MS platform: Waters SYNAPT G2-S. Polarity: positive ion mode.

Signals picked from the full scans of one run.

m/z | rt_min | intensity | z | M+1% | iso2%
209.030 | 18.99 | 5.1e2 | - | - | -
360.175 | 19.02 | 8.7e2 | - | - | -
381.188 | 19.02 | 4.7e2 | - | - | -
152.024 | 19.02 | 5.3e2 | - | - | -
252.096 | 19.06 | 5.4e2 | - | - | -
341.159 | 19.06 | 6.2e2 | - | - | -
256.087 | 19.06 | 5.1e2 | - | - | -
348.326 | 19.07 | 4.4e2 | - | - | -
530.150 | 19.07 | 1.0e3 | - | - | -
305.304 | 19.07 | 4.7e2 | - | - | -
394.202 | 19.08 | 4.8e2 | - | - | -
575.244 | 19.08 | 8.2e2 | - | - | -
713.331 | 19.08 | 6.6e2 | 1 | 46 | -
407.224 | 19.08 | 5.3e2 | - | - | -
238.076 | 19.08 | 5.2e2 | - | - | -
149.009 | 19.08 | 4.7e2 | - | - | -
182.191 | 19.08 | 4.7e2 | - | - | -
196.061 | 19.11 | 5.4e2 | - | - | -
284.295 | 19.14 | 8.2e2 | - | - | -
591.216 | 19.14 | 7.4e2 | - | - | -
154.003 | 19.14 | 7.1e2 | - | - | -
155.000 | 19.14 | 4.7e2 | - | - | -
152.025 | 19.14 | 4.3e2 | - | - | -
257.103 | 19.14 | 4.3e2 | - | - | -
429.316 | 19.18 | 5.4e2 | - | - | -
327.078 | 19.19 | 6.3e2 | - | - | -
537.256 | 19.20 | 4.5e2 | - | - | -
713.338 | 19.24 | 4.6e2 | - | - | -
121.014 | 19.25 | 5.3e2 | - | - | -
135.062 | 19.25 | 5.1e2 | - | - | -
591.213 | 19.25 | 5.2e2 | - | - | -
256.090 | 19.27 | 6.1e2 | - | - | -
407.224 | 19.29 | 5.0e2 | - | - | -
211.060 | 19.29 | 4.4e2 | - | - | -
394.202 | 19.29 | 4.2e2 | - | - | -
491.113 | 19.29 | 5.5e2 | - | - | -
238.076 | 19.30 | 6.0e2 | - | - | -
436.147 | 19.30 | 5.9e2 | - | - | -
149.009 | 19.30 | 5.1e2 | - | - | -
252.093 | 19.32 | 6.0e2 | - | - | -
119.086 | 19.35 | 8.7e2 | 1 | 11 | -
168.019 | 19.35 | 7.6e2 | - | - | -
509.414 | 19.35 | 6.4e2 | - | - | -
169.016 | 19.35 | 5.5e2 | - | - | -
138.008 | 19.35 | 4.8e2 | - | - | -
329.250 | 19.35 | 4.5e2 | - | - | -
591.222 | 19.42 | 4.7e2 | - | - | -
229.996 | 19.44 | 4.2e2 | - | - | -
613.228 | 19.46 | 4.3e2 | - | - | -
611.315 | 19.46 | 4.8e2 | - | - | -
381.188 | 19.47 | 4.7e2 | - | - | -
196.032 | 19.49 | 6.5e2 | - | - | -
256.088 | 19.49 | 5.4e2 | - | - | -
138.009 | 19.49 | 4.6e2 | - | - | -
592.218 | 19.49 | 4.2e2 | - | - | -
252.095 | 19.50 | 8.0e2 | - | - | -
180.035 | 19.51 | 9.2e2 | - | - | -
213.039 | 19.52 | 8.7e2 | - | - | -
789.387 | 19.52 | 5.6e2 | - | - | -
591.210 | 19.52 | 5.2e2 | - | - | -
495.388 | 19.54 | 8.9e2 | - | - | -
553.442 | 19.54 | 5.5e2 | - | - | -
475.139 | 19.57 | 6.9e2 | - | - | -
348.327 | 19.57 | 5.1e2 | - | - | -
1034.379 | 19.63 | 8.4e2 | - | - | -
415.157 | 19.67 | 6.8e2 | - | - | -
400.172 | 19.67 | 4.6e2 | - | - | -
631.259 | 19.68 | 5.0e2 | - | - | -
400.328 | 19.68 | 4.7e2 | - | - | -
378.182 | 19.68 | 4.6e2 | - | - | -
597.468 | 19.68 | 8.7e2 | 1 | 27 | -
636.396 | 19.69 | 5.4e2 | 1 | 37 | -
88.076 | 19.69 | 6.1e2 | - | - | -
254.107 | 19.69 | 5.5e2 | - | - | -
439.317 | 19.72 | 8.6e2 | - | - | -
400.163 | 19.72 | 5.3e2 | 1 | 31 | -
102.092 | 19.72 | 4.6e2 | - | - | -
259.282 | 19.72 | 4.5e2 | - | - | -
400.179 | 19.73 | 8.0e2 | - | - | -
416.136 | 19.74 | 7.7e2 | 1 | 25 | -
256.090 | 19.79 | 5.8e2 | - | - | -
381.188 | 19.82 | 5.9e2 | - | - | -
790.400 | 19.82 | 4.4e2 | - | - | -
279.092 | 19.85 | 7.5e2 | - | - | -
377.188 | 19.88 | 7.8e2 | - | - | -
179.020 | 19.88 | 7.5e2 | - | - | -
656.438 | 19.89 | 4.5e2 | 2 | 74 | -
634.423 | 19.90 | 6.1e2 | 2 | 51 | -
378.178 | 19.90 | 4.4e2 | - | - | -
630.254 | 19.90 | 8.0e2 | - | - | -
357.101 | 19.90 | 4.6e2 | - | - | -
724.448 | 19.90 | 6.2e2 | - | - | -
537.251 | 19.91 | 8.9e2 | - | - | -
341.163 | 19.93 | 6.7e2 | - | - | -
612.412 | 19.93 | 4.3e2 | 2 | 64 | -
415.158 | 19.94 | 5.2e2 | - | - | -
768.477 | 19.95 | 7.0e2 | 1 | 29 | -
537.251 | 19.98 | 8.6e2 | - | - | -
196.062 | 19.98 | 6.9e2 | - | - | -
360.362 | 20.01 | 9.5e2 | - | - | -
630.256 | 20.01 | 8.6e2 | - | - | -
270.105 | 20.01 | 7.2e2 | - | - | -
357.193 | 20.01 | 5.7e2 | - | - | -
193.050 | 20.01 | 5.7e2 | - | - | -
195.050 | 20.01 | 4.4e2 | - | - | -
315.122 | 20.01 | 4.4e2 | - | - | -
285.289 | 20.06 | 8.8e2 | 1 | 19 | -
209.029 | 20.06 | 6.0e2 | - | - | -
196.014 | 20.06 | 6.4e2 | - | - | -
388.213 | 20.06 | 4.5e2 | - | - | -
390.198 | 20.08 | 9.8e2 | - | - | -
341.157 | 20.10 | 7.8e2 | - | - | -
714.338 | 20.10 | 6.1e2 | - | - | -
631.256 | 20.10 | 4.7e2 | - | - | -
256.091 | 20.11 | 4.6e2 | - | - | -
348.324 | 20.11 | 4.4e2 | - | - | -
279.090 | 20.11 | 4.3e2 | - | - | -
378.182 | 20.11 | 5.3e2 | - | - | -
254.109 | 20.11 | 5.2e2 | - | - | -
348.327 | 20.11 | 4.7e2 | - | - | -
394.206 | 20.12 | 6.6e2 | - | - | -
211.061 | 20.12 | 5.4e2 | - | - | -
475.139 | 20.12 | 4.7e2 | - | - | -
415.155 | 20.12 | 6.5e2 | - | - | -
537.256 | 20.15 | 6.2e2 | - | - | -
270.101 | 20.15 | 4.7e2 | - | - | -
238.075 | 20.16 | 8.6e2 | - | - | -
169.016 | 20.16 | 7.9e2 | - | - | -
400.163 | 20.16 | 6.8e2 | - | - | -
152.022 | 20.16 | 4.9e2 | - | - | -
394.207 | 20.17 | 8.0e2 | - | - | -
236.056 | 20.17 | 8.2e2 | - | - | -
400.182 | 20.17 | 7.8e2 | - | - | -
226.985 | 20.17 | 4.6e2 | - | - | -
256.067 | 20.17 | 4.3e2 | - | - | -
748.365 | 20.24 | 5.2e2 | - | - | -
808.331 | 20.29 | 5.5e2 | - | - | -
196.015 | 20.30 | 4.3e2 | - | - | -
631.261 | 20.32 | 4.3e2 | - | - | -
163.075 | 20.33 | 6.7e2 | 1 | 14 | -
197.026 | 20.33 | 4.9e2 | - | - | -
388.212 | 20.33 | 4.7e2 | - | - | -
576.244 | 20.33 | 6.7e2 | 1 | 41 | -
407.226 | 20.33 | 6.7e2 | - | - | -
135.029 | 20.33 | 5.7e2 | - | - | -
138.008 | 20.33 | 4.9e2 | - | - | -
400.159 | 20.33 | 4.5e2 | - | - | -
220.061 | 20.35 | 7.8e2 | - | - | -
791.399 | 20.35 | 5.2e2 | - | - | -
341.160 | 20.38 | 1.0e3 | 1 | 24 | -
238.077 | 20.38 | 1.0e3 | - | - | -
528.408 | 20.38 | 4.3e2 | - | - | -
357.103 | 20.38 | 4.2e2 | - | - | -
416.140 | 20.39 | 6.5e2 | - | - | -
182.191 | 20.39 | 4.7e2 | - | - | -
196.060 | 20.39 | 7.6e2 | - | - | -
256.088 | 20.39 | 5.8e2 | - | - | -
361.167 | 20.39 | 4.3e2 | - | - | -
256.089 | 20.40 | 5.4e2 | - | - | -
592.218 | 20.40 | 5.3e2 | - | - | -
306.098 | 20.40 | 4.3e2 | - | - | -
763.471 | 20.40 | 8.5e2 | 2 | 81 | -
401.172 | 20.40 | 7.3e2 | 1 | 23 | -
252.093 | 20.40 | 8.3e2 | - | - | -
297.097 | 20.41 | 9.3e2 | - | - | -
118.998 | 20.45 | 9.7e2 | - | - | -
741.454 | 20.45 | 8.3e2 | - | - | -
165.040 | 20.45 | 6.9e2 | - | - | -
196.014 | 20.45 | 5.8e2 | - | - | -
376.201 | 20.45 | 5.0e2 | - | - | -
272.113 | 20.45 | 4.2e2 | - | - | -
227.055 | 20.48 | 1.0e3 | 1 | 17 | -
154.003 | 20.48 | 7.8e2 | - | - | -
169.016 | 20.48 | 7.5e2 | - | - | -
135.062 | 20.48 | 7.3e2 | - | - | -
356.186 | 20.48 | 5.1e2 | - | - | -
170.030 | 20.48 | 5.0e2 | - | - | -
257.102 | 20.48 | 4.8e2 | - | - | -
212.056 | 20.51 | 1.0e3 | - | - | -
714.333 | 20.51 | 1.0e3 | - | - | -
163.075 | 20.51 | 1.0e3 | - | - | -
149.009 | 20.51 | 9.5e2 | - | - | -
415.157 | 20.51 | 7.3e2 | 1 | 41 | -
210.991 | 20.51 | 4.7e2 | - | - | -
225.007 | 20.51 | 4.2e2 | - | - | -
155.000 | 20.51 | 4.2e2 | - | - | -
209.029 | 20.52 | 5.4e2 | - | - | -
808.333 | 20.52 | 5.2e2 | - | - | -
105.034 | 20.52 | 5.0e2 | - | - | -
378.182 | 20.55 | 5.5e2 | - | - | -
182.035 | 20.57 | 6.6e2 | - | - | -
400.186 | 20.61 | 6.1e2 | - | - | -
611.314 | 20.61 | 5.6e2 | - | - | -
121.014 | 20.62 | 6.3e2 | - | - | -
361.172 | 20.62 | 5.8e2 | - | - | -
578.850 | 20.62 | 5.4e2 | - | - | -
785.482 | 20.62 | 5.4e2 | - | - | -
400.342 | 20.62 | 5.0e2 | - | - | -
400.162 | 20.66 | 4.7e2 | - | - | -
227.128 | 20.66 | 4.5e2 | - | - | -
